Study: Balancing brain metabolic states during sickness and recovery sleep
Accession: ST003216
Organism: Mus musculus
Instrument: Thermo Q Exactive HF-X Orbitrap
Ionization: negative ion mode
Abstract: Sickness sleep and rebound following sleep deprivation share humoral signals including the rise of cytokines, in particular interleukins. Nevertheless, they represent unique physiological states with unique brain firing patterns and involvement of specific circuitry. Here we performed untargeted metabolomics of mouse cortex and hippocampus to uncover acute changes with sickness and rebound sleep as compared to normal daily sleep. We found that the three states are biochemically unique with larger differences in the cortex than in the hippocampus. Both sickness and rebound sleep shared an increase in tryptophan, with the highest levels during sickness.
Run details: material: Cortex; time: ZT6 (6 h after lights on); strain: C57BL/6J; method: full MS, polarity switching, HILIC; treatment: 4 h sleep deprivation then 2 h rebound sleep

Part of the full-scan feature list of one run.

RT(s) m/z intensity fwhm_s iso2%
1346 116.928 7.6e5 15 -
1350 109.041 1.2e6 5 -
1350 107.036 7.1e5 5 -
1350 91.030 6.0e5 5 -
1350 132.057 5.0e5 5 -
1350 136.051 3.4e5 5 -
1350 145.052 3.1e5 6 -
1350 148.052 2.9e5 5 -
1352 138.020 3.5e6 5 -
1352 73.029 2.2e6 14 -
1352 101.024 5.6e5 22 -
1354 157.123 4.6e6 64 -
1354 87.045 3.5e6 5 -
1355 93.035 4.1e6 28 -
1356 87.045 3.8e6 8 -
1357 121.029 4.4e6 9 -
1357 255.233 2.9e6 8 -
1360 128.035 2.1e6 7 -
1361 143.108 3.7e6 9 -
1361 73.029 2.2e6 19 -
1361 112.986 8.1e5 17 -
1361 85.029 7.2e5 6 -
1364 87.045 3.6e6 15 -
1365 143.108 3.6e6 9 -
1365 151.040 6.5e5 13 -
1367 121.029 4.4e6 7 -
1367 255.233 2.9e6 14 -
1367 171.139 1.7e6 128 -
1368 128.035 2.0e6 14 -
1368 112.986 8.0e5 11 -
1370 106.041 3.0e6 7 -
1370 105.056 4.9e5 17 -
1370 117.019 3.5e5 31 -
1371 107.036 4.7e5 8 -
1371 91.030 4.3e5 13 -
1372 101.061 4.5e6 13 -
1372 89.024 1.4e6 63 -
1373 84.009 1.1e6 15 -
1376 121.029 4.3e6 10 -
1376 87.045 3.6e6 8 -
